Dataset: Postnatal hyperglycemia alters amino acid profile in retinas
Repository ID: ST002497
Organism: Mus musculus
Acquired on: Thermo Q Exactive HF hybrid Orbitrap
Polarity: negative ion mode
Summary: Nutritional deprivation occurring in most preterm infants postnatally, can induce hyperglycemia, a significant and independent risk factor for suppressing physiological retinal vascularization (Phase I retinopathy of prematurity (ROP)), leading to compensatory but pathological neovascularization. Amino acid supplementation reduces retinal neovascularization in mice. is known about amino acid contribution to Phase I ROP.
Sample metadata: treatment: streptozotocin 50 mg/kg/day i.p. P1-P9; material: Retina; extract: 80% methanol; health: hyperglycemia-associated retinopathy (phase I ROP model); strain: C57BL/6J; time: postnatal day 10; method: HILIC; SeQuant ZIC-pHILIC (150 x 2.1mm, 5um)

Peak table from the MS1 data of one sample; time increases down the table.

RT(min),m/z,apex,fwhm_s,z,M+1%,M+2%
17.08,320.167,1.4e5,14,1,11,-
17.08,98.966,2.4e4,23,-,-,-
17.08,91.037,1.9e4,12,-,-,-
17.08,302.148,1.9e4,16,-,-,-
17.10,106.040,5.7e4,6,-,-,-
17.10,707.079,3.1e4,19,-,-,-
17.12,386.008,6.1e4,27,1,15,-
17.12,379.991,5.4e4,22,-,-,-
17.12,361.017,2.1e4,19,-,-,-
17.14,209.008,4.6e4,14,-,-,-
17.14,190.972,2.8e4,9,-,-,-
17.14,401.973,2.5e4,13,-,-,-
17.14,382.999,2.3e4,8,-,-,-
17.14,134.046,2.2e4,221,-,-,-
17.14,91.006,1.7e4,12,-,-,-
17.17,483.985,2.1e4,12,-,-,-
17.17,91.005,1.8e4,18,-,-,-
17.23,194.905,1.3e5,114,-,-,-
17.23,147.029,3.6e4,94,-,-,-
17.23,94.963,2.7e4,12,-,-,-
17.26,235.953,9.1e4,112,-,-,-
17.26,174.946,4.5e4,112,-,-,-
17.26,313.931,2.3e4,107,-,-,-
17.28,175.024,2.3e4,146,-,-,-
17.28,208.934,2.1e4,102,-,-,-
17.30,260.892,1.8e4,96,-,-,-
17.33,216.928,2.3e4,76,-,-,-
17.35,124.006,9.0e4,110,-,-,-
17.40,195.905,1.9e4,115,-,-,-
17.44,93.018,4.1e4,17,-,-,-
17.44,136.961,2.7e4,116,-,-,-
17.44,238.900,1.6e4,76,-,-,-
17.47,236.921,1.8e4,108,-,-,-
17.56,118.950,3.1e4,119,-,-,-
17.58,180.951,2.1e4,123,-,-,-
17.58,194.939,1.8e4,26,-,-,-
17.60,91.039,1.9e4,60,-,-,-
17.70,224.915,7.1e4,108,-,-,-
17.70,83.024,4.6e4,40,-,-,-
17.70,92.024,4.1e4,140,-,-,-
17.70,136.051,1.8e4,8,-,-,-
17.70,122.035,1.7e4,7,-,-,-
17.70,91.029,1.7e4,7,-,-,-
17.70,91.005,1.7e4,29,-,-,-
17.72,107.035,1.0e5,8,-,-,-
17.72,109.040,4.6e4,15,-,-,-
17.72,132.056,2.8e4,14,-,-,-
17.72,145.051,2.6e4,8,-,-,-
17.72,131.035,2.2e4,7,-,-,-
17.72,163.062,2.1e4,8,-,-,-
17.72,148.051,1.7e4,8,-,-,-
17.72,121.051,1.6e4,8,-,-,-
17.74,154.946,8.0e4,61,-,-,-
17.74,93.018,3.9e4,11,-,-,-
17.74,264.908,3.2e4,107,-,-,-
17.76,94.992,5.9e4,131,-,-,-
17.76,94.996,2.4e4,11,-,-,-
17.76,216.918,1.7e4,74,-,-,-
17.79,158.943,1.0e5,116,-,-,-
17.79,196.928,2.2e4,89,-,-,-
17.81,192.919,4.9e4,108,-,-,-
17.81,91.037,1.6e4,25,-,-,-
17.83,94.996,2.7e4,21,-,-,-
17.86,98.966,2.7e4,73,-,-,-
17.88,280.873,2.6e4,105,-,-,-
17.90,93.018,4.4e4,18,-,-,-
17.93,158.934,3.8e4,112,-,-,-
17.97,258.891,3.6e4,108,-,-,-
18.00,152.926,3.9e4,112,-,-,-
18.02,94.962,2.6e4,14,-,-,-
18.02,194.939,2.2e4,26,-,-,-
18.02,91.005,1.6e4,22,-,-,-
18.07,94.997,2.4e4,11,-,-,-
18.07,159.113,2.3e4,21,-,-,-
18.09,449.105,8.2e4,14,1,17,-
18.09,94.963,2.7e4,14,-,-,-
18.11,224.048,2.5e4,15,-,-,-
18.21,134.972,2.6e4,111,-,-,-
18.27,93.018,4.1e4,6,-,-,-
18.30,153.066,2.7e4,28,-,-,-
18.35,306.167,7.3e4,21,1,14,-
18.35,244.166,3.3e4,21,1,14,-
18.35,194.939,2.1e4,55,-,-,-
18.35,91.039,1.8e4,10,-,-,-
18.37,94.996,2.8e4,7,-,-,-
18.39,145.051,1.7e4,8,-,-,-
18.39,131.035,1.6e4,8,-,-,-
18.46,94.963,2.7e4,11,-,-,-
18.51,91.039,1.8e4,14,-,-,-
18.55,330.880,1.6e4,75,-,-,-
18.57,262.907,7.0e4,107,-,-,-
18.57,94.963,2.5e4,10,-,-,-
18.57,323.146,2.3e4,25,-,-,-
18.60,288.887,2.1e4,78,-,-,-
18.62,394.851,1.6e4,78,-,-,-
18.64,112.936,4.2e4,15,-,-,-
18.64,334.896,2.3e4,103,-,-,-
18.69,180.957,2.0e4,108,-,-,-
18.71,107.035,5.6e4,14,-,-,-
18.71,294.903,3.5e4,105,-,-,-
18.71,196.935,3.0e4,110,-,-,-
18.71,163.062,1.9e4,17,-,-,-
18.71,91.039,1.7e4,8,-,-,-
18.74,328.879,4.5e4,103,-,-,-
18.74,235.904,2.1e4,76,-,-,-
18.74,346.845,2.0e4,98,-,-,-
18.74,98.966,1.9e4,7,-,-,-
18.76,224.906,2.2e4,108,-,-,-
18.80,222.914,1.3e5,110,-,-,-
18.83,256.890,2.0e4,83,-,-,-
18.87,91.039,1.9e4,17,-,-,-
18.99,391.002,2.4e4,41,-,-,-
19.01,94.996,3.0e4,66,-,-,-
19.04,76.969,1.0e5,556,-,-,-
19.04,96.976,8.5e4,236,-,-,-
19.06,93.018,4.8e4,29,-,-,-
19.08,287.039,3.3e4,28,-,-,-
19.08,351.010,2.9e4,39,-,-,-
19.08,165.040,2.5e4,206,-,-,-
19.08,259.059,2.4e4,30,-,-,-
19.08,327.031,2.0e4,31,-,-,-
19.11,105.935,1.6e5,750,-,-,-
19.11,419.150,1.8e4,21,-,-,-
19.13,94.997,2.5e4,7,-,-,-
19.13,145.066,2.0e4,11,-,-,-
19.15,265.057,6.5e4,24,1,9,-
19.15,93.018,5.0e4,13,-,-,-
19.15,241.086,2.1e4,30,-,-,-
19.15,170.996,2.0e4,206,-,-,-
19.17,319.063,1.5e5,23,-,-,-
19.17,185.090,1.5e5,24,1,8,-
19.17,313.186,8.3e4,23,1,14,-
19.17,251.062,5.5e4,26,1,8,-
19.17,114.935,5.4e4,100,-,-,-
19.17,237.124,5.3e4,220,1,13,-
19.17,169.097,5.0e4,32,1,10,-
19.17,154.061,3.1e4,33,-,-,-
19.17,91.036,1.9e4,88,-,-,-
19.19,229.080,7.7e4,28,1,9,-
19.19,357.027,3.4e4,35,-,-,-
19.19,98.966,2.4e4,27,-,-,-
19.22,238.891,1.5e5,23,-,-,-
19.22,285.038,4.7e4,32,-,-,-
19.22,260.873,3.2e4,21,-,-,-
19.22,146.094,1.9e4,20,-,-,-
19.24,219.066,7.7e4,28,-,-,-
19.24,118.941,5.7e4,183,-,-,-
19.24,291.055,5.5e4,24,-,-,-
19.24,145.065,2.4e4,15,-,-,-
19.28,230.075,2.9e4,32,-,-,-
19.28,98.966,2.3e4,25,-,-,-
19.28,94.997,2.1e4,5,-,-,-
19.30,118.917,4.3e4,27,-,-,-
19.33,198.954,1.6e4,248,-,-,-
19.35,146.965,9.3e4,28,-,-,-
19.35,91.039,1.9e4,43,-,-,-
19.42,74.993,2.2e4,547,-,-,-
19.44,158.924,5.1e4,22,-,-,-
19.44,340.840,3.5e4,18,-,-,-
19.51,94.963,2.7e4,15,-,-,-
19.58,313.931,2.1e4,43,-,-,-
19.58,194.939,1.9e4,17,-,-,-
19.67,264.908,2.4e4,39,-,-,-
19.69,117.928,2.0e4,39,-,-,-
19.72,192.919,3.5e4,47,-,-,-
19.72,272.922,1.7e4,36,-,-,-
19.74,294.903,3.1e4,37,-,-,-
19.74,288.887,2.0e4,32,-,-,-
19.74,235.904,1.8e4,32,-,-,-
19.76,94.996,2.6e4,8,-,-,-
19.76,280.873,2.4e4,33,-,-,-
19.78,194.939,2.1e4,8,-,-,-
19.78,255.900,1.7e4,29,-,-,-
19.81,334.896,2.1e4,33,-,-,-
19.85,91.005,1.9e4,58,-,-,-
19.88,398.824,2.7e4,16,-,-,-
19.90,232.924,6.1e4,173,-,-,-
19.90,93.018,4.5e4,22,-,-,-
19.90,98.966,2.3e4,76,-,-,-
19.97,106.040,1.1e5,14,-,-,-
19.97,107.035,2.4e4,14,-,-,-
19.99,154.946,8.7e4,164,-,-,-
19.99,173.957,6.8e4,318,-,-,-
20.01,174.954,4.7e4,312,-,-,-
20.06,400.998,2.3e4,35,-,-,-
20.10,295.033,3.5e4,31,-,-,-
20.10,279.068,3.2e4,28,-,-,-
20.10,341.043,1.8e4,35,-,-,-
20.12,257.086,4.2e4,27,1,9,-
20.12,92.024,3.6e4,199,-,-,-
20.12,293.063,2.9e4,31,-,-,-
20.15,335.026,2.9e4,35,-,-,-
20.15,391.180,2.2e4,21,-,-,-
20.17,347.216,3.2e4,17,1,17,-
20.17,174.101,3.2e4,20,-,-,-
20.17,138.092,3.0e4,25,-,-,-
20.17,258.082,2.9e4,17,-,-,-
20.17,315.045,2.2e4,31,-,-,-
20.17,245.087,1.8e4,32,-,-,-
20.19,235.078,9.6e4,32,1,8,-
